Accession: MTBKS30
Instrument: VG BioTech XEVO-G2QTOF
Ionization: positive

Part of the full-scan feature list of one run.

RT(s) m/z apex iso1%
57 289.088 5.1e2 -
57 543.146 3.4e2 -
57 365.104 4.9e2 -
57 613.162 3.7e2 -
57 265.014 3.6e2 -
57 150.076 3.1e2 -
57 198.148 7.1e2 -
57 277.966 5.7e2 -
57 128.041 5.5e2 -
57 414.039 3.4e2 -
58 410.012 5.2e2 -
58 531.062 4.7e2 -
58 354.104 3.2e2 -
58 306.001 5.2e2 -
58 279.045 5.1e2 -
58 289.057 4.8e2 -
58 433.021 4.8e2 -
58 131.033 4.3e2 -
58 205.949 3.8e2 -
58 516.192 3.4e2 -
58 161.044 3.1e2 -
58 128.070 8.2e2 -
58 147.079 6.3e2 -
58 204.086 5.0e2 -
58 231.096 4.2e2 -
58 650.218 3.8e2 -
58 370.584 3.3e2 -
58 837.116 7.1e2 -
58 460.213 4.9e2 -
58 384.084 4.9e2 -
58 558.088 4.9e2 36
58 277.001 3.8e2 -
58 336.005 3.6e2 -
58 148.095 3.0e2 -
58 354.109 4.3e2 -
58 102.090 3.8e2 -
58 180.050 3.4e2 -
58 321.960 5.0e2 -
58 650.208 4.2e2 -
58 336.018 3.3e2 -
58 363.979 3.6e2 -
58 233.983 3.1e2 -
58 324.013 4.5e2 -
58 69.033 3.2e2 -
59 189.041 6.1e2 -
59 115.040 5.4e2 -
59 348.069 6.7e2 -
59 490.172 3.4e2 -
59 89.024 4.8e2 -
59 219.968 3.0e2 -
59 157.024 4.9e2 -
59 145.052 6.1e2 -
59 190.110 3.1e2 -
60 335.074 3.8e2 -
60 230.990 6.0e2 -
60 229.977 3.2e2 -
60 291.019 4.1e2 -
60 160.100 3.1e2 -
60 198.151 4.8e2 -
60 277.932 4.2e2 -
60 261.038 6.5e2 -
60 396.028 4.7e2 -
60 129.019 5.6e2 -
60 189.038 5.2e2 -
60 405.010 6.9e2 -
60 147.080 3.6e2 -
61 460.214 4.0e2 -
61 134.047 3.6e2 -
61 495.000 3.9e2 -
61 664.117 3.4e2 -
61 229.974 3.2e2 -
61 186.112 5.6e2 -
61 129.018 4.8e2 -
61 233.059 7.8e2 -
61 186.116 3.5e2 -
62 275.997 8.7e2 -
62 261.039 4.0e2 -
62 193.071 3.6e2 -
62 286.917 3.3e2 -
62 396.037 8.0e2 25
62 128.103 3.3e2 -
62 383.082 4.8e2 -
62 190.109 3.3e2 -
62 138.056 3.7e2 -
63 189.040 7.3e2 -
63 157.015 5.8e2 -
63 275.989 6.0e2 -
63 233.055 3.4e2 -
63 143.122 3.1e2 -
65 143.030 3.0e2 -
65 141.958 5.3e2 -
65 113.963 3.5e2 -
65 159.943 3.3e2 -
65 231.967 6.4e2 -
65 286.922 6.2e2 -
65 172.058 3.2e2 -
65 150.059 3.0e2 -
65 381.083 8.6e2 -
65 229.976 4.8e2 -
65 202.950 3.4e2 -
65 405.002 3.4e2 -
65 177.955 4.4e2 -
65 128.949 4.1e2 -
66 134.046 4.0e2 -
66 128.071 3.4e2 -
66 381.077 5.6e2 -
66 233.060 3.3e2 -
66 141.017 4.7e2 -
66 102.090 3.3e2 -
66 405.011 3.6e2 -
66 277.936 8.6e2 -
66 230.988 6.1e2 -
66 309.094 8.3e2 -
67 310.086 4.6e2 -
67 89.023 5.0e2 -
67 405.004 3.4e2 -
67 128.069 3.1e2 -
67 286.916 5.1e2 -
68 277.936 7.6e2 24
68 293.009 3.7e2 -
68 147.025 3.5e2 -
68 111.008 3.8e2 -
68 380.981 3.8e2 -
68 233.061 3.2e2 -
68 379.964 5.4e2 -
68 159.945 4.3e2 -
68 202.952 5.4e2 -
68 133.030 4.1e2 -
68 229.974 4.1e2 -
68 263.015 6.3e2 -
68 275.980 3.1e2 -
68 158.962 4.0e2 -
68 131.033 3.6e2 -
69 231.972 3.1e2 -
69 233.057 4.1e2 -
69 162.023 3.5e2 -
69 150.058 7.7e2 -
69 277.936 5.8e2 -
69 310.094 3.7e2 -
69 335.946 4.1e2 -
69 381.079 3.9e2 -
69 322.961 3.3e2 -
69 380.975 4.3e2 -
70 205.951 7.3e2 -
70 131.032 3.6e2 -
70 158.961 4.5e2 -
70 113.963 4.0e2 -
70 310.090 3.4e2 -
70 189.040 3.4e2 -
70 130.965 3.3e2 -
70 202.951 6.0e2 -
70 150.061 4.3e2 -
71 95.013 6.8e2 -
71 128.070 4.3e2 -
71 142.122 3.5e2 -
71 205.949 3.9e2 -
71 128.952 3.4e2 -
71 158.965 5.0e2 -
71 379.964 4.2e2 -
71 128.070 5.8e2 -
71 299.931 3.0e2 -
72 141.958 7.9e2 -
72 140.007 3.5e2 -
72 310.090 3.2e2 -
72 179.042 4.6e2 -
72 291.953 4.3e2 -
72 72.081 5.7e2 -
72 140.004 3.5e2 -
72 189.036 3.3e2 -
72 201.955 8.6e2 -
73 130.021 3.9e2 -
73 394.979 3.7e2 -
73 130.047 3.2e2 -
73 130.964 3.7e2 -
73 335.941 7.2e2 -
73 158.960 6.1e2 -
74 141.958 6.6e2 -
74 231.000 4.2e2 -
74 263.014 3.3e2 -
74 98.984 3.1e2 -
74 335.979 7.0e2 -
75 202.956 3.8e2 -
75 130.122 8.8e2 -
75 186.112 8.4e2 -
75 158.959 4.1e2 -
76 140.006 3.9e2 -
76 201.956 7.9e2 -
76 130.052 3.2e2 -
76 438.984 7.9e2 -
77 230.981 3.7e2 -
77 277.032 4.1e2 -
78 128.950 3.5e2 -
78 409.023 3.6e2 -
78 141.958 7.7e2 11
78 348.072 4.8e2 -
78 162.023 4.4e2 -
78 335.984 4.3e2 -
78 130.967 4.2e2 -
79 162.020 5.3e2 -
79 335.941 7.9e2 -
79 335.979 3.3e2 -
79 142.123 6.4e2 -
80 310.088 8.4e2 -
80 141.956 5.1e2 -
80 394.990 3.2e2 39
80 202.952 5.8e2 -
80 158.961 6.0e2 -
80 148.061 4.1e2 -
80 277.035 3.3e2 -
81 202.950 3.7e2 -
81 130.965 4.7e2 -
81 180.052 3.1e2 -
82 172.094 4.4e2 -
82 181.047 3.9e2 -
82 202.952 3.2e2 -
82 128.951 3.7e2 -
82 201.960 3.3e2 -
82 438.979 6.7e2 -
83 202.956 3.3e2 -
83 172.100 3.2e2 -
83 130.018 3.5e2 -
83 263.957 8.1e2 -
83 438.974 5.1e2 -
83 335.940 7.6e2 -
83 172.092 5.4e2 -
83 291.951 4.3e2 -
83 231.099 3.7e2 -
83 202.953 3.9e2 -
84 234.063 3.3e2 -
84 553.029 3.1e2 -
84 291.948 3.8e2 -
85 140.005 4.2e2 -
85 180.049 4.6e2 -
85 409.030 3.3e2 -
85 181.045 3.7e2 -
85 340.080 3.5e2 -
85 335.942 7.8e2 -
85 409.016 3.7e2 -
85 158.963 5.6e2 19
85 291.954 4.8e2 -
86 437.988 7.2e2 -
86 335.950 5.4e2 -
86 148.059 4.4e2 -
86 201.960 6.6e2 -
86 438.992 4.6e2 -
86 291.950 4.3e2 -
86 310.101 3.7e2 -
87 409.017 5.3e2 -
87 198.148 3.8e2 -
87 158.960 3.5e2 -
88 310.095 8.0e2 -
88 391.985 3.6e2 -
88 335.937 6.6e2 -
88 287.984 3.3e2 -
88 263.958 8.4e2 -
88 172.096 7.0e2 -
88 162.020 3.7e2 -
88 407.025 3.1e2 -
89 201.956 7.2e2 -
89 215.017 5.1e2 -
89 130.022 8.5e2 -
89 407.034 4.1e2 -
90 391.991 4.1e2 -
90 158.015 3.8e2 -
90 68.997 3.6e2 -
90 440.977 3.5e2 -
90 148.060 5.7e2 -
90 347.979 3.2e2 -
90 335.946 6.1e2 -
90 291.950 5.4e2 -
90 158.013 3.1e2 -
90 193.032 4.6e2 -
90 309.100 3.3e2 -
90 682.905 3.1e2 -
90 158.962 3.9e2 -
91 291.955 5.4e2 -
91 193.035 3.8e2 -
91 158.015 3.7e2 -
91 190.073 4.4e2 -
91 291.952 6.2e2 -
91 148.057 3.5e2 -
92 409.021 7.9e2 -
92 179.050 4.1e2 -
92 190.069 5.8e2 -
92 202.951 3.6e2 -
94 130.019 4.0e2 -
94 175.021 4.8e2 -
94 172.099 3.5e2 -
94 165.055 5.3e2 -
96 172.059 5.2e2 -
97 437.979 3.8e2 -
97 335.935 4.1e2 -
97 130.965 4.6e2 -
97 128.951 4.2e2 -
97 201.954 4.3e2 -
98 308.096 6.2e2 -
98 111.005 3.5e2 -
98 263.959 4.8e2 -
98 202.952 4.6e2 -
99 291.946 3.1e2 -
99 393.982 5.2e2 -
99 130.967 4.6e2 -
99 230.986 3.8e2 -
99 263.952 3.7e2 -
100 165.053 3.3e2 15
100 172.058 4.8e2 -
100 308.090 8.8e2 -
101 202.950 4.6e2 -
101 182.085 6.7e2 -
101 263.957 3.2e2 -
102 148.060 5.7e2 -
103 141.958 8.4e2 -
103 308.081 3.1e2 -
104 113.964 3.5e2 -
104 148.059 6.6e2 -
104 128.950 4.9e2 -
104 190.070 8.3e2 -
104 172.060 6.4e2 -
105 121.066 3.8e2 -
106 198.151 5.7e2 -
106 202.951 4.5e2 -
106 198.148 4.8e2 -
106 166.072 3.6e2 -
107 147.044 4.9e2 -
107 230.980 3.3e2 -
108 221.091 3.8e2 -
108 308.084 5.8e2 -
108 138.090 3.8e2 -
108 141.954 4.6e2 -
109 308.094 5.8e2 18
109 133.104 8.8e2 -
109 202.949 3.9e2 -
110 268.100 3.8e2 -
110 165.050 3.1e2 -
110 202.952 4.6e2 -
110 128.954 3.9e2 -
110 186.957 3.2e2 -
111 176.037 3.1e2 -
111 308.094 5.2e2 -
111 269.107 3.0e2 -
111 136.061 4.4e2 -
112 308.084 4.3e2 -
112 158.002 4.5e2 -
112 130.050 3.8e2 -
113 202.948 5.0e2 -
113 136.057 4.1e2 -
113 202.174 3.0e2 -
113 308.090 5.0e2 -
113 139.000 4.5e2 -
114 148.060 3.2e2 -
114 130.048 3.3e2 -
115 152.055 7.6e2 -
115 284.099 3.2e2 -
115 169.977 3.4e2 -
115 202.951 4.3e2 -
116 202.181 5.3e2 15
116 202.178 5.2e2 16
116 139.002 3.8e2 -
116 182.984 3.2e2 -
116 200.161 6.4e2 -
117 129.015 4.2e2 -
117 142.120 3.2e2 -
118 325.129 5.2e2 -
118 325.137 8.8e2 18
118 307.083 3.4e2 -
119 291.086 3.1e2 -
119 325.142 6.3e2 -
119 291.081 3.2e2 19
119 308.090 5.1e2 22
119 130.049 3.2e2 -
120 157.013 3.1e2 -
120 186.954 3.5e2 -
120 202.951 6.0e2 -
120 128.950 5.6e2 -
120 221.093 3.7e2 -
121 203.081 5.6e2 -
121 175.086 3.7e2 17
121 169.975 3.5e2 -
121 163.086 6.9e2 -
121 186.953 3.7e2 -
121 221.089 3.4e2 -
122 166.085 3.4e2 -
122 130.006 3.0e2 -
122 476.118 3.0e2 -
122 308.090 3.6e2 -
123 221.093 3.1e2 -
123 306.103 4.5e2 -
124 308.089 4.2e2 -
124 168.102 3.6e2 -
124 141.960 6.1e2 -
125 158.004 6.5e2 -
125 186.955 4.4e2 -
125 202.952 4.4e2 -
125 303.084 5.1e2 -
125 605.222 3.4e2 -
125 538.131 7.5e2 -
125 308.090 3.7e2 -
127 271.077 7.6e2 -
128 286.139 4.3e2 -
128 186.956 3.3e2 -
